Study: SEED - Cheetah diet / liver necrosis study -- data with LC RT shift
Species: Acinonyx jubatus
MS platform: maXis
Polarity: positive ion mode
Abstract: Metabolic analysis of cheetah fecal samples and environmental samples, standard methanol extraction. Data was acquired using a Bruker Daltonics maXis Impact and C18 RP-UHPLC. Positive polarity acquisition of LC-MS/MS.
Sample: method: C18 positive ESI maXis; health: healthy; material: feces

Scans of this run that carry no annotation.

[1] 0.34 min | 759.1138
m/z;Relative intensity
622.0293;1000
121.0649;407
623.0304;164
138.0920;155
122.0674;49

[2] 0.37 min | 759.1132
m/z;Relative intensity
622.0292;1000
121.0648;347
138.0915;152
623.0327;137

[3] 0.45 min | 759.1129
m/z;Relative intensity
622.0289;1000
121.0650;405
138.0914;154
623.0304;126

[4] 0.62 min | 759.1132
m/z;Relative intensity
622.0289;1000
121.0649;356
138.0913;156
623.0316;138

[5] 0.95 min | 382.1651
m/z;Relative intensity
184.0280;1000
202.0390;938
220.0497;284
283.0974;162
156.0332;116
185.0309;65
203.0426;60
84.9588;60
174.0434;59
138.0230;42

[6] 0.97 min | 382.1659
m/z;Relative intensity
184.0282;1000
202.0387;978
220.0499;286
283.0958;165
156.0335;124
84.9600;82
185.0306;73
203.0416;66
138.0227;61
174.0427;59

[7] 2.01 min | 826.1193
m/z;Relative intensity
622.0287;1000
188.0708;271
623.0262;125
205.0975;108
189.0744;86

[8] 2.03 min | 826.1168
m/z;Relative intensity
622.0287;1000
188.0707;303
623.0340;149
205.0961;104
189.0740;70

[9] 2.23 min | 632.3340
m/z;Relative intensity
632.3372;1000
175.1190;108
187.0723;61
271.1718;52
212.1048;48
327.1275;48

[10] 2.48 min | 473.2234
m/z;Relative intensity
223.0712;1000
195.0765;616
224.0744;152
116.0707;134
294.1454;109
196.0786;74
322.1374;67
213.0868;54

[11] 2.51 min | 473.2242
m/z;Relative intensity
223.0713;1000
195.0762;602
116.0705;146
224.0737;129
294.1458;107
322.1382;76
196.0797;73
213.0871;42

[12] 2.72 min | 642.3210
m/z;Relative intensity
171.1493;1000
486.2317;397
199.1448;396
486.7308;236
313.1866;226
175.1183;216
526.2213;199
72.0827;179
543.2536;169
531.2835;148
288.2043;129
402.2474;120
293.0761;117
214.1197;112
172.1527;99
642.3185;99
169.1000;96
185.0918;84
87.0563;77
213.0897;71
526.7278;71
310.1057;68
544.2559;68
173.0916;67
611.2892;62
543.7545;62
441.1713;59
527.7309;59
70.0665;57
229.0928;56
195.0826;56
358.1407;55
633.8109;54
517.2324;52
262.1543;51
292.0923;51

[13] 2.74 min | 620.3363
m/z;Relative intensity
540.0062;1000
477.9890;402
558.0171;373
455.9884;239
475.9932;236
393.9710;203
415.9738;156
413.9770;132
331.9521;130
541.0095;117
351.9589;104
458.2748;96
289.9435;84
387.2004;83
129.1025;79
457.9834;72
290.9266;55
331.1985;48
269.9362;46
373.9638;44
353.9550;43
559.0190;43
287.9498;41
395.9652;40
478.9916;40

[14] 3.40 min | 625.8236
m/z;Relative intensity
623.0312;1000
622.0271;499
173.1284;375
446.2347;178
201.1233;165
624.0333;154
540.0040;122
429.2112;98
541.0078;91
357.1750;63
545.3095;54
270.1456;52
104.0530;47
86.0971;47
288.1027;44
447.2394;43

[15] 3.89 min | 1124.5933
m/z;Relative intensity
700.3265;1000
1124.5967;858
683.2993;830
215.1382;789
425.2750;468
910.4657;423
701.3306;395
911.4662;215
666.2767;203
426.2793;192
684.2991;165
584.2307;148
524.3493;145
487.2199;141
601.2653;136
189.0886;132
682.3088;129
529.2596;105
665.2889;104
566.2122;99
912.4686;90
567.1940;88
702.3332;87
893.4387;87
685.3076;79
214.1191;78
469.2068;77
655.2966;76
539.2108;74
523.3226;69
581.3705;69
183.1494;68
488.2127;67
583.2493;66
602.2534;66
672.3312;66

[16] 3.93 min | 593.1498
m/z;Relative intensity
181.0491;1000
302.1496;883
137.0585;382
120.0798;363
179.0698;359
303.1555;242
151.0385;214
136.0741;177
215.1378;176
182.0522;153
70.0645;116
205.0953;110
86.0952;95
274.1214;91
188.0734;90
200.1023;82
591.3115;78
110.0723;70
183.1477;68
217.1382;64
505.2610;62
284.1447;61
449.2103;61
171.0820;55
442.7541;52
147.0764;49
247.1414;48
590.2547;48
230.1089;47
564.2760;47
436.2426;46
197.1259;45
211.1433;45
245.1272;45
256.1374;44
167.0696;44

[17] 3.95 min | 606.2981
m/z;Relative intensity
343.1642;1000
344.1668;298
120.0828;107
181.0506;97
129.1051;91
110.0725;85
345.1736;81
450.1994;81
464.2130;80
503.1586;80
466.2325;76
465.2234;72
215.1383;72
136.0746;62
453.0966;60
485.1519;58
467.2466;49
504.1682;49
507.1386;49
235.1166;47
486.1517;47
203.1217;44
84.0800;42
525.1404;41
179.0724;41
331.2185;40

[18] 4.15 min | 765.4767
m/z;Relative intensity
229.1547;1000
199.1792;262
227.1746;167
536.3178;130
86.0975;108
230.1566;106
340.1995;101
439.2888;89
70.0659;81
746.4594;77
454.3033;71
329.1801;62
200.1829;61
536.3724;61
216.0979;55
228.1336;52
197.1284;49
342.2366;45
147.0764;43

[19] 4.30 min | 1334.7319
m/z;Relative intensity
1334.7284;1000
635.4124;916
636.4128;297
700.3301;294
910.4628;269
407.2643;244
229.1537;232
425.2772;230
683.2976;206
1106.5881;183
701.3315;183
1107.5847;165
911.4612;125
684.3028;104
637.4221;100
584.2324;82
893.4346;81
682.3237;74
912.4643;73
1089.5571;68
797.3776;66
487.2127;66
308.1971;65
426.2760;56
1108.5970;55
672.3281;50
601.2554;46
734.4766;45
408.2740;42
894.4420;42
212.1466;41
655.3070;40
259.1017;40
635.3453;40
316.1512;40
169.1364;39

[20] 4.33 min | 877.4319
m/z;Relative intensity
529.2780;1000
246.1447;790
412.1976;775
228.1354;566
284.1391;546
798.3997;530
530.2796;512
699.3271;510
586.2499;405
256.1447;379
229.1180;348
839.3913;296
315.1413;246
799.3997;245
569.2157;241
432.2305;236
413.2021;235
512.2513;222
414.1985;217
600.2643;207
285.1468;199
213.1591;197
682.3112;184
700.3280;184
185.1674;177
159.0887;173
301.1107;173
130.0670;172
487.1802;170
415.1945;162
781.3608;162
399.1146;156
681.3231;150
400.2058;149
301.1676;149
840.3950;143

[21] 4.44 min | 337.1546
m/z;Relative intensity
337.1539;1000
322.1309;602
293.0917;229
323.1351;152
294.0957;139
309.1203;117
321.1205;87
307.1068;76
308.1214;71
269.0947;61
279.0739;48
267.0747;42
310.1288;41
150.8943;26

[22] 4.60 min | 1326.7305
m/z;Relative intensity
771.4017;1000
1326.7272;341
772.4059;316
383.2095;201
773.4114;198
938.5416;169
556.3347;151
557.3388;138
443.2473;111
640.2958;103
284.1422;94
444.2600;80
641.3154;76
457.2639;73
511.2635;70
1195.6268;65
330.1547;61
201.1211;57
538.3159;54
415.2590;54
488.2694;44
839.4510;44
445.2575;41

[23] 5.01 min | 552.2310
m/z;Relative intensity
413.2361;1000
395.2263;753
493.1931;721
511.2043;406
431.2483;244
414.2433;212
396.2301;178
494.1973;172
512.2089;152
411.2167;80
147.1161;71
432.2477;66
495.1943;52
215.1784;51
415.2392;41
397.2713;40

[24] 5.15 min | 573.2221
m/z;Relative intensity
448.1383;1000
449.1442;240
283.0613;204
166.0868;173
164.9203;67
430.1260;46
284.0693;46
291.1723;43
571.2609;42

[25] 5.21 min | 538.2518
m/z;Relative intensity
538.2513;1000
520.2385;254
502.2265;106
503.2427;62
463.2314;55
502.3119;55
113.0583;49
147.9995;49
161.1329;48

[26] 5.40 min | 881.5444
m/z;Relative intensity
355.2628;1000
373.2740;714
357.2795;578
356.2672;319
374.2760;189
358.2831;130
337.2550;56
339.2697;55
375.2872;48

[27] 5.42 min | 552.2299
m/z;Relative intensity
413.2369;1000
511.2029;961
395.2271;830
493.1930;805
529.2128;789
512.2080;321
431.2507;275
530.2186;250
414.2404;240
547.2275;220
396.2272;204
494.1961;195
432.2482;177
449.2579;101
513.2042;95
357.2786;84
495.1933;84
531.2149;61
415.2426;58
397.2729;55
548.2226;51
393.2162;45

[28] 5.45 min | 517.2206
m/z;Relative intensity
142.9389;1000
397.2702;119
431.2475;111
413.2372;100
449.2594;89
398.2819;72
514.3589;60
395.2245;51

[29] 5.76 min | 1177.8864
m/z;Relative intensity
357.2791;1000
358.2827;260
375.2892;237
376.2932;70
339.2684;65

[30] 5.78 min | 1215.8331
m/z;Relative intensity
823.5402;1000
824.5433;524
825.5455;150

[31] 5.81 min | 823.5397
m/z;Relative intensity
821.5237;1000
823.5326;567
435.2475;537
429.2386;533
431.2483;270
805.5228;248
624.8708;226
465.2556;200
624.3668;182
447.2420;172
413.2677;171
806.5278;158
820.5117;155
430.2439;153
625.3727;147
436.2509;141
373.2721;129
355.2644;119
449.2567;119
625.8763;116
467.2673;105
431.1961;94
309.2570;80
391.2837;71
433.2568;70
632.3591;64
819.5128;64
417.2405;64
466.2495;62
787.5058;61
432.2501;56
789.5167;54
599.3577;52
632.8510;52
450.2599;48
357.2820;47

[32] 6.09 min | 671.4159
m/z;Relative intensity
671.4127;1000
123.0816;27

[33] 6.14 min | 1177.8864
m/z;Relative intensity
357.2795;1000
358.2827;523
375.2897;340
785.5929;251
786.5963;145
339.2687;127
376.2931;89
359.2858;65
767.5823;53

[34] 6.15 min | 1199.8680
m/z;Relative intensity
415.2826;1000
416.2860;261
807.5745;169
433.2931;115
808.5780;93
417.2896;42

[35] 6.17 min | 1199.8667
m/z;Relative intensity
415.2826;1000
416.2861;262
807.5750;160
433.2935;116
808.5778;85
417.2890;40

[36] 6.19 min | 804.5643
m/z;Relative intensity
415.2819;1000
413.2664;392
357.2789;198
416.2852;175
433.2924;117
414.2695;98
358.2821;52

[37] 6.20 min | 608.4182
m/z;Relative intensity
357.2790;1000
449.2581;312
431.2469;277
358.2814;252
447.2420;177
429.2315;124
432.2532;92
467.2658;91
413.2390;71
450.2612;64
410.2586;50
402.2585;47
430.2350;47
448.2496;47
359.2816;43
465.2533;42
247.1684;41

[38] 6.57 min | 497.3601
m/z;Relative intensity
497.3606;1000
184.0706;107
219.1749;97
421.3435;94
189.1626;88
135.1157;85
107.0873;72
203.1787;62
109.1026;56
149.1319;55
187.1445;55
161.1329;53
175.1480;50
457.3871;49
439.3511;47
245.1969;46
215.1791;45
95.0854;43
185.1320;43
201.1660;38
263.1967;37
163.1490;35
123.1156;35
231.1741;35
341.1557;33
137.1330;32
289.2150;31
121.1008;31
317.2446;31

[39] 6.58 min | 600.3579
m/z;Relative intensity
577.3392;1000
578.3451;431
559.3306;349
595.3546;241
596.3535;79
560.3334;76
498.3564;64
135.1192;56
579.3330;50

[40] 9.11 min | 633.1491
m/z;Relative intensity
633.1517;1000
357.0625;68
225.0419;55
123.0458;46
283.2688;44
195.0991;40
223.0608;35
361.0267;30
137.0556;30
356.0626;28
301.0601;28
300.0583;27
